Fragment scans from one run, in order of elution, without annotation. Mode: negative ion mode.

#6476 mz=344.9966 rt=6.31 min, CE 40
strong (>30%): 264.9882 304.9860 324.9884 284.9949 256.9816
medium (5-30%): 276.9869 228.9884 190.9919 278.9836 218.9870 240.9861 238.9932 280.9845 214.9924

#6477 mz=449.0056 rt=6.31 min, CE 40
strong (>30%): 449.0041 264.9869 305.0025 284.9962 219.9581 368.9796 240.9887 428.9961 281.2483 325.0005 302.9864 300.9904 228.9884 388.9896

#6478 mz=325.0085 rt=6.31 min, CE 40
strong (>30%): 304.9857 264.9880 284.9987
medium (5-30%): 216.9890 256.9820 244.9804 178.9918 228.9878 190.9924 276.9887 68.9944 214.9928 92.9945 240.9871

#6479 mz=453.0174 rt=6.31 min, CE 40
strong (>30%): 112.9844 248.9603
medium (5-30%): 285.2065 240.9875 180.9722 432.9992 328.9780 412.9975 352.9820 268.9842 392.9889 372.9919 324.9899 364.9847

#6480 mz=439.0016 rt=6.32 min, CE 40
strong (>30%): 439.0023 219.0931 420.9557 378.9858 241.1801 418.9923 266.9853 398.9902 338.9890
medium (5-30%): 314.9906 264.9897 358.9812 330.9831 216.9889

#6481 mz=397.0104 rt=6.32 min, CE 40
strong (>30%): 376.9933 240.9883 290.9849 356.9861 268.9813 336.9907 316.9882 288.9869 90.9325 192.9285 252.9844 276.9868 272.9919 328.9799

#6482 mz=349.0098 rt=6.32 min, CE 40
strong (>30%): 328.9800 288.9882 268.9814 308.9962 240.9881
medium (5-30%): 216.9886 280.9796 300.9882 252.9890 178.9916 202.9921 264.9877 116.9943 244.9831

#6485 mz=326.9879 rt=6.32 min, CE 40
strong (>30%): 242.9856 326.9897 306.9832 266.9830
medium (5-30%): 240.9885 286.9886 218.9861 278.9852 238.9923 247.0023 190.9921 262.9916 226.9916 92.9944

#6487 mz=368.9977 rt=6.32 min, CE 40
strong (>30%): 368.9958 328.9803 348.9881 264.9901 216.9887 244.9830 288.9870 308.9959
medium (5-30%): 240.9881 252.9876 178.9923 280.9811 300.9872 284.9990

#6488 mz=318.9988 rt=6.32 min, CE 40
strong (>30%): 278.9835 298.9926
medium (5-30%): 238.9922 259.0015 116.9943 232.9834 204.9887 190.9920 202.9924 250.9922 254.9841 290.9853 218.9865 166.9920

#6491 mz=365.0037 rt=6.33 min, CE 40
strong (>30%): 324.9952 264.9867 256.9810 344.9879 278.9840 304.9899 276.9883 240.9871 285.0013 228.9894 316.9809 220.1338 190.9922 221.0020

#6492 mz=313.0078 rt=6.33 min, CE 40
strong (>30%): 252.9881 272.9987 292.9854 244.9822 178.9919 216.9884
medium (5-30%): 264.9875 218.2394 269.1291 206.9863 92.9945 268.9815 242.9845 140.9945

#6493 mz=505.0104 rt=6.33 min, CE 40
strong (>30%): 340.9805 505.0132 290.9863 360.9915 218.2402 424.9914 268.2366
medium (5-30%): 380.9945 465.0002 240.9885 253.2187 400.9991 267.2316 264.9893

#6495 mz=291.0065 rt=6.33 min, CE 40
strong (>30%): 250.9930 204.9887 270.9806 202.9919 230.9862 186.9981 222.9997 240.9888 271.0032 154.9915 166.9918
medium (5-30%): 242.9835 207.0042 92.9944

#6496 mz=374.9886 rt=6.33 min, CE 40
strong (>30%): 374.9866 314.9837 354.9886 334.9883
medium (5-30%): 68.9945 240.9886 112.9844 266.9839 92.9946 306.9772 144.9904 102.9554 264.9883 228.9886

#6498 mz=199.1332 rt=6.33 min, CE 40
strong (>30%): 199.1334
medium (5-30%): 115.9194 178.9919 130.9431
weak (<5%): 100.9322 132.9894 74.0235 128.9947 116.9192 92.9944 104.9944 155.1429 181.1227 170.9864

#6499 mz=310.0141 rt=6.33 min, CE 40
strong (>30%): 264.1580 242.1757 221.0263
medium (5-30%): 265.0167 174.9551 225.1490 103.9189 310.0156 181.1590 290.9828 146.9600 266.0240 104.9267 143.1067

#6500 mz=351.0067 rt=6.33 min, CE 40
strong (>30%): 290.9843 310.9930 330.9947 216.9886
medium (5-30%): 302.9838 240.9889 246.9994 244.9830 226.9932 178.9920 219.2253 266.9820 270.9998 250.9913

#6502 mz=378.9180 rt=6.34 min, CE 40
strong (>30%): 174.9552 290.9846 146.9599 112.9843 318.9771 338.9834 358.9911
medium (5-30%): 264.1581 242.9432 252.9883 298.9914 250.9924 68.9944 268.9827

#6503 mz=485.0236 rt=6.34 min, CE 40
strong (>30%): 287.2228 290.9845
medium (5-30%): 252.9894 340.9859 420.9613 78.9578 320.9949 360.9954 288.2261 300.9915 464.9913 280.9851 272.9942 444.9958

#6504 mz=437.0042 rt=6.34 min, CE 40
strong (>30%): 418.9592 272.9954 268.2362
medium (5-30%): 252.9885 270.9220 293.0025 313.0091 402.9277 267.2327 419.9589 266.9866 417.0070 376.9886 396.9959

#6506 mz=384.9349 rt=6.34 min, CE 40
strong (>30%): 112.9844 187.1333
medium (5-30%): 59.0126 240.9883 364.9892 324.9873 278.9840 281.0048 344.9865 276.9877 260.9964 180.9724 248.9608 304.9872

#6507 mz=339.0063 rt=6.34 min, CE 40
strong (>30%): 278.9843 298.9920 318.9857 290.9849 254.9850
medium (5-30%): 92.9944 250.9929 202.9921 238.9920 204.9884 230.9857 143.1068 96.9590 116.9944

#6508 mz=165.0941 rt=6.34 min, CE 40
strong (>30%): 165.0916
weak (<5%): 149.0598 148.0518

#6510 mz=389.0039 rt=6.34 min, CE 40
strong (>30%): 328.9809 348.9891 368.9940 252.9885 288.9875 300.9887 216.9886 308.9960 264.9881 280.9809
medium (5-30%): 244.9824 92.9945 173.0020 240.9884

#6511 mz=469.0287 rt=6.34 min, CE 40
strong (>30%): 264.9891 284.9954 305.0016 325.0095 278.9847 218.9105 345.0188
medium (5-30%): 449.0036 429.0029 388.9971 316.9843 408.9870 368.9979 348.9922

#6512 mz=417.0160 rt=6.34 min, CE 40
strong (>30%): 272.9957 252.9877 290.9849 135.0438 356.9784 396.9962 376.9912 336.9879 228.9888 240.9879 316.9798 288.9857 293.0024 216.9886

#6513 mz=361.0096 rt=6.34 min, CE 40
strong (>30%): 300.9885 252.9883 340.9887 320.9950 280.9801
medium (5-30%): 272.9962 112.9843 68.9945 290.9838 292.9801 214.9926 216.9889 192.9893 178.9918

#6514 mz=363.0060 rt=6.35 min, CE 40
strong (>30%): 302.9839 322.9922 342.9918
medium (5-30%): 256.9831 228.9891 283.0021 214.9916 262.9924 158.9776 314.9840 238.9920 274.9920 190.9915 252.9883

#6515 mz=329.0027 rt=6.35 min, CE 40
strong (>30%): 268.9825 288.9888 240.9881 308.9968
medium (5-30%): 90.9322 202.9919 146.9222 260.9965 192.9272 252.9887 248.9962 92.9943 242.9859 116.9944

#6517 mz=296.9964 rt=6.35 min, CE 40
strong (>30%): 296.9959 256.9823 276.9889 228.9883
medium (5-30%): 248.9967 190.9917 112.9845 68.9945 140.9944 162.9978 152.9947 226.9929 209.0022 178.9918

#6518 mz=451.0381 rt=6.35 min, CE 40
strong (>30%): 306.9811 246.9981 283.1912 267.0074 240.9889 326.9865 287.0143 278.9828 265.1802 307.0177 226.9916 346.9905 430.9868 390.9810

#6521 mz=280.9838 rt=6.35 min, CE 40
strong (>30%): 280.9840 240.9882 260.9962
medium (5-30%): 232.9820 260.9767 116.9945 204.9888 166.9915 96.9588 221.0027 194.9867 216.9891 252.9889 144.9898

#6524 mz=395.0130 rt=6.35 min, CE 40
strong (>30%): 227.2009 314.9840 374.9891 354.9884 334.9900 240.9879
medium (5-30%): 268.9829 326.9838 270.9989 102.9475 306.9842 146.9375 202.9916 250.9926

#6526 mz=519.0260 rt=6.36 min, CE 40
strong (>30%): 134.0461 314.9855
medium (5-30%): 334.9933 78.9578 354.9986 375.0034 248.0976 519.0184 218.1569 395.0100 264.9893 211.0003 96.9682 107.0350

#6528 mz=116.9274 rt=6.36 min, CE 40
strong (>30%): 116.9276
medium (5-30%): 99.9246
weak (<5%): 100.9247

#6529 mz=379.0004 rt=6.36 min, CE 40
strong (>30%): 174.9551 318.9780 338.9832 290.9846 146.9600 358.9904
medium (5-30%): 112.9844 242.9435 298.9936 68.9944 252.9889 240.9890 220.1711 250.9908

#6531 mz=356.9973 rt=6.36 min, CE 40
strong (>30%): 316.9806 356.9963 336.9877 266.9855 276.9884 268.9830 240.9881 296.9942
medium (5-30%): 92.9946 288.9874 202.9921 116.9944 290.9849 204.9887

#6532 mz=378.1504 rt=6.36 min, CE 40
strong (>30%): 112.9844 264.1582 174.9551
medium (5-30%): 242.1763 338.9847 318.9777 290.9835 358.9932 146.9601 310.1601 242.9439 219.2495 359.9918 285.9738

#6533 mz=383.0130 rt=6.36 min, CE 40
strong (>30%): 302.9837 362.9922 322.9915 342.9886 314.9840 258.9999 256.9827 238.9933 228.9885
medium (5-30%): 266.9841 190.9918 274.9930 210.9987 278.9857

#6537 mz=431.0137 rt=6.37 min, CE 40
strong (>30%): 410.9892 390.9914 350.9860 78.9578 246.9990 306.9774 302.9832 330.9845 370.9904 278.9874 226.9928 264.9901 326.9894 240.9899

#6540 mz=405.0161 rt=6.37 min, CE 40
strong (>30%): 240.9888 281.0018 260.9951 324.9890 301.0096
medium (5-30%): 364.9902 384.9938 344.9936 254.9860 276.9861 278.9825 296.9950 304.9788 316.9859

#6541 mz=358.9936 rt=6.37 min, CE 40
strong (>30%): 358.9920 254.9856 342.9613
medium (5-30%): 318.9772 268.9414 338.9873 290.9831 274.9917 278.9823 298.9925 250.9924 92.9944 74.9895 284.9743

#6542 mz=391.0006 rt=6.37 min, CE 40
strong (>30%): 266.9860 286.9920 350.9847 302.9837 216.9888 330.9775
medium (5-30%): 370.9953 306.9985 264.9883 358.9934 290.9834 262.9918 310.9945 242.9860

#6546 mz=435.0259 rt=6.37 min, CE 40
strong (>30%): 267.2328 311.9744
medium (5-30%): 79.9561 290.9841 218.9863 96.9586 374.9860 78.9578
weak (<5%): 64.9690 310.9904 167.0107 414.9822 330.9956 110.9839

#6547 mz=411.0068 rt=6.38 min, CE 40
strong (>30%): 390.9905 350.9849 302.9846 330.9779 370.9877 206.8970 264.9885 274.8854 290.9841 310.9948 68.9945 262.9938 322.9923
medium (5-30%): 256.9842

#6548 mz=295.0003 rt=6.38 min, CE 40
strong (>30%): 254.9819 274.9896 266.9855 178.9919 226.9923 228.9883 206.9867 158.9774 214.9920 234.9988
medium (5-30%): 246.9994 255.0100 234.9797 140.9944

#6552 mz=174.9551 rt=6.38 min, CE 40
strong (>30%): 146.9603 118.9650
medium (5-30%): 174.9552 160.9758
weak (<5%): 116.9273 154.9915

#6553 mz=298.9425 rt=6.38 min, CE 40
strong (>30%): 298.9428
medium (5-30%): 278.9832 79.9561 98.9544 238.9922 259.0009
weak (<5%): 190.9918 116.9944 232.9836 218.9866 282.9945 250.9928 210.9984 228.9877

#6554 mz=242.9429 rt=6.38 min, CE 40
strong (>30%): 225.1491 181.1589
medium (5-30%): 226.1524 174.9552 182.1622 224.1650 146.9600
weak (<5%): 198.1855 223.0014 202.9922 118.9652 194.9867 92.9944

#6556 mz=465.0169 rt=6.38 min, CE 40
strong (>30%): 296.2673
medium (5-30%): 295.2638 297.2702 267.2324 78.9577
weak (<5%): 252.9884 219.9869 300.9904 280.9830 110.9839 320.9970 341.0001 185.0205 272.9951

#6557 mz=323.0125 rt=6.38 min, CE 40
strong (>30%): 302.9827 282.9819 216.9884 262.9931
medium (5-30%): 254.9824 242.9857 234.9999 214.9922 178.9917 283.0042 166.9918 252.9881 198.9981 219.0056

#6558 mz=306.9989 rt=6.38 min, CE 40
strong (>30%): 266.9843 286.9895 102.9555
medium (5-30%): 247.0004 216.9885 226.9918 218.9864 190.9923 240.9883 238.9921 278.9844 178.9913 242.9848 206.9863

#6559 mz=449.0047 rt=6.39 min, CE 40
strong (>30%): 449.0020 264.9873 284.9961 305.0036 428.9958 325.0058 240.9881 281.2482 408.9936 302.9834 388.9938 368.9819 300.9905 328.9851

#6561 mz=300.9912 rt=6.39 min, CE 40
strong (>30%): 300.9929 240.9879 261.0007 280.9857 252.9884 281.0030
medium (5-30%): 232.9823 116.9946 260.9766 204.9887 216.9886 166.9914 194.9868 164.9263

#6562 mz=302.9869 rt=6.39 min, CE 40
strong (>30%): 302.9829 282.9769 216.9886
medium (5-30%): 262.9911 254.9841 214.9920 242.9835 234.9995 166.9913 92.9945 116.9946 178.9922 223.0008 198.9988

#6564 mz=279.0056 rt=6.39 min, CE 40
strong (>30%): 238.9930 259.0019 218.9865 190.9919 96.9589 210.9986
medium (5-30%): 231.0081 192.9888 92.9944 116.9944 202.9922 140.9948 228.9886 152.9951

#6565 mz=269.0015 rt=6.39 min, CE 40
strong (>30%): 228.9882 72.9919 248.9980 269.0050
medium (5-30%): 240.9881 195.1383 200.8801 116.9944 204.9888 178.9917 172.8853 182.9865 209.0025 181.1589

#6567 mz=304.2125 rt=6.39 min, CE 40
strong (>30%): 264.9881 216.9885 284.9962 244.9818 178.9918
medium (5-30%): 174.9547 256.9819 146.9598 126.9036 214.9922 92.9946 154.9917 190.9916 68.9944

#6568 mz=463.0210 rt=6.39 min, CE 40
strong (>30%): 295.2641
weak (<5%): 185.0208 78.9577 110.9842

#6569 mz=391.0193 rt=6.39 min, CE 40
strong (>30%): 266.9862 286.9915 330.9768 350.9844 302.9837 370.9948 216.9884
medium (5-30%): 264.9879 306.9998 358.9925 290.9830 262.9922 178.9920 310.9899

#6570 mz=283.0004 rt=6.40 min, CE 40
strong (>30%): 216.9887 262.9900 242.9830 223.0014 254.9847 214.9921 166.9914 194.9870 202.9919
medium (5-30%): 116.9946 235.0001 92.9944 68.9943 222.9806

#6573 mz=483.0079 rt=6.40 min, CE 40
strong (>30%): 418.9592 290.9853 318.9809 285.2060 338.9832 279.0060
medium (5-30%): 436.9685 240.9870 379.0001 258.9987 358.9927 270.9216 319.0176 252.9893

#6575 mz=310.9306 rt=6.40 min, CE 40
strong (>30%): 243.0999 174.9552 264.1580 143.1066 290.9827 242.1758 146.9601
medium (5-30%): 271.0024 250.9927 202.9920 265.1614 225.1492 240.9875 243.1786

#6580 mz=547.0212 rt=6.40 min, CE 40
strong (>30%): 78.9577 314.9853 342.9759 382.9944
medium (5-30%): 362.9888 402.9992 282.9987 323.0103 264.9897 276.9903 527.0068 206.8975 423.0070 303.0020

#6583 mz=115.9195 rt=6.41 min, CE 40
strong (>30%): 115.9197 99.9246
weak (<5%): 100.9250

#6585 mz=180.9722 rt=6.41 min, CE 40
strong (>30%): 112.9844
medium (5-30%): 68.9945 161.0013
weak (<5%): 132.9893 160.9846 140.9947 92.9186

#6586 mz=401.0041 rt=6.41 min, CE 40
strong (>30%): 340.9805 380.9905 360.9882 228.9884 276.9898 256.9832 296.9959 266.9860 264.9889 300.9886 290.9852
medium (5-30%): 320.9934 252.9867 292.9800

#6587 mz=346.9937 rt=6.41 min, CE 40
strong (>30%): 346.9906 306.9767 326.9835 240.9886 278.9839
medium (5-30%): 266.9890 286.9901 238.9921 112.9844 190.9923 68.9945 130.9917 220.0582 259.0005

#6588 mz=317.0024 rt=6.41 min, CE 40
strong (>30%): 112.9845
medium (5-30%): 296.9964 276.9879 256.9824 228.9882 266.9860 180.9724
weak (<5%): 249.1104 248.9960 268.9814 240.9888 190.9921 116.9946 220.1973

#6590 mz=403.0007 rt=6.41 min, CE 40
strong (>30%): 402.9961 302.9855 342.9850 278.9834 362.9917 382.9967 322.9923 298.9905 314.9833 219.2391 130.9428 274.9926
medium (5-30%): 266.9844 115.9190

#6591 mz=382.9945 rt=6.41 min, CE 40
strong (>30%): 382.9999 302.9838 322.9910 362.9917 342.9885 314.9840
medium (5-30%): 256.9827 228.9884 266.9837 258.9983 282.9993 238.9929 190.9922 274.9900

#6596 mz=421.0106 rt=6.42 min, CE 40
strong (>30%): 374.2447 375.2477
medium (5-30%): 253.2170 340.9811
weak (<5%): 232.1086 360.9881 400.9930 380.9839 266.9846 264.9876 152.9949 316.9785 292.9811 78.9579

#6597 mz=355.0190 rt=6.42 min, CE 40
strong (>30%): 314.9831 334.9899 266.9835 228.9886 294.9811 274.9927 210.9983
medium (5-30%): 231.0052 190.9913 204.9881 226.9924 264.9877 240.9894 247.0002

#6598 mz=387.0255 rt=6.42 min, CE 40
strong (>30%): 326.9822 366.9876 346.9904 222.9978 282.9806 216.9889 302.9851 243.0053 202.9919 306.9836 240.9883 278.9825 286.9933 263.0126

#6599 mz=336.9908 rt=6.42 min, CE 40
strong (>30%): 336.9876 316.9792 276.9882 296.9964 266.9859 256.9811 72.9919 228.9880 268.9825
medium (5-30%): 240.9887 248.9951 80.9639 116.9945 288.9882

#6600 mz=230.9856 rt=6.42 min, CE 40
strong (>30%): 230.9865 190.9917 210.9990
medium (5-30%): 116.9945 68.9945 182.9870 140.9944 210.9810
weak (<5%): 92.9946 202.9923 154.9915 183.0051 187.9409 116.9277

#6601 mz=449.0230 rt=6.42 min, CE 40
strong (>30%): 264.9872 428.9929 219.8140 368.9810 408.9833 388.9833 302.9828 305.0037 281.2488 240.9899 325.0036 284.9956 328.9875 260.9965

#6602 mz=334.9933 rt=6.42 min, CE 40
strong (>30%): 334.9933 314.9836 294.9762 266.9846 228.9886 274.9931
medium (5-30%): 130.9426 115.9192 216.9881 226.9917 244.9829 178.9920 190.9924 210.9981

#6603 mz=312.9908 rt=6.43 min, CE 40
strong (>30%): 292.9851 252.9881 272.9990 264.9869 244.9822 216.9883 178.9920 242.9849
medium (5-30%): 92.9946 226.9932 206.9872 228.9873 140.9947 197.0021

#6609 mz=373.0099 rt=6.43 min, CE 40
strong (>30%): 232.1086 290.1869
medium (5-30%): 228.9885 289.1792 312.9890 352.9835 248.9953 316.1663 292.9819 264.9881 332.9947 358.2130 266.9856 269.0041

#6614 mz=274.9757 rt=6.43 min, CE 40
strong (>30%): 274.9774 92.9945 254.9837 158.9865 130.9914
medium (5-30%): 206.8974 214.9921 226.9926 235.0019 206.9873 208.9838 68.9946 138.9094 174.9816

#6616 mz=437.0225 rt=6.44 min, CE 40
strong (>30%): 312.9746 272.9955 311.9745 418.9603 252.9890 268.2357 293.0040 79.9562 416.9955
medium (5-30%): 376.9861 239.1648 241.1803 313.0096 396.9924

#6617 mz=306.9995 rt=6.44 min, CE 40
strong (>30%): 266.9846 286.9904 102.9556
medium (5-30%): 216.9890 226.9921 247.0013 240.9887 218.9863 238.9919 190.9921 92.9944 278.9842 178.9914 116.9942

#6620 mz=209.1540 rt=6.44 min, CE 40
strong (>30%): 209.1542
medium (5-30%): 78.9578 92.9945 96.9589 142.9913 188.9965
weak (<5%): 140.9946 180.9891 161.0010 183.1749 145.0070 104.9945 87.9240 189.0137

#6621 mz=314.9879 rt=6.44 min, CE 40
strong (>30%): 112.9843 68.9945 294.9762 266.9847 228.9886 274.9908
medium (5-30%): 178.9919 226.9918 216.9885 247.0007 244.9832 254.9873 206.9863 116.9947

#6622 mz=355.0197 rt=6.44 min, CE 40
strong (>30%): 314.9828 334.9911 266.9845 294.9816 228.9885 274.9927 226.9916
medium (5-30%): 210.9984 231.0051 216.9882 204.9889 240.9879 306.9781 247.0005

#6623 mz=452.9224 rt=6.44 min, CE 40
strong (>30%): 112.9843 248.9600
medium (5-30%): 285.2074 180.9724 432.9898 412.9919 352.9827 392.9797 240.9881 288.9905 372.9922 328.9862 348.9928 324.9926

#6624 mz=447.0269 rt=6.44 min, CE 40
strong (>30%): 174.9550 242.9426 146.9599 298.9900
medium (5-30%): 386.9910 283.0010 426.9987 290.9845 262.9934 220.9700 366.9816 243.1005 234.9987 406.9960

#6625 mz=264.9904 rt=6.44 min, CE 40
strong (>30%): 264.9886 244.9827 216.9886
medium (5-30%): 178.9916 224.9953
weak (<5%): 128.9946 204.9894 197.0022 176.9957 194.9863 116.9938 112.9835 214.9913 166.9908

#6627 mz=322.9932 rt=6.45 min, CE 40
strong (>30%): 322.9894 302.9826 282.9756 216.9888
medium (5-30%): 262.9930 254.9829 214.9918 234.9996 220.0106 178.9915 242.9851 256.9827 252.9884 92.9944

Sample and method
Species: Edwardsiella tarda
MS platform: Agilent 6470A
Sample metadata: material: Bacterial cells; strain: ATCC 15947; time: 5 h; medium: M9 minimal medium; treatment: control (no arginine); sample source: Wild-type
Data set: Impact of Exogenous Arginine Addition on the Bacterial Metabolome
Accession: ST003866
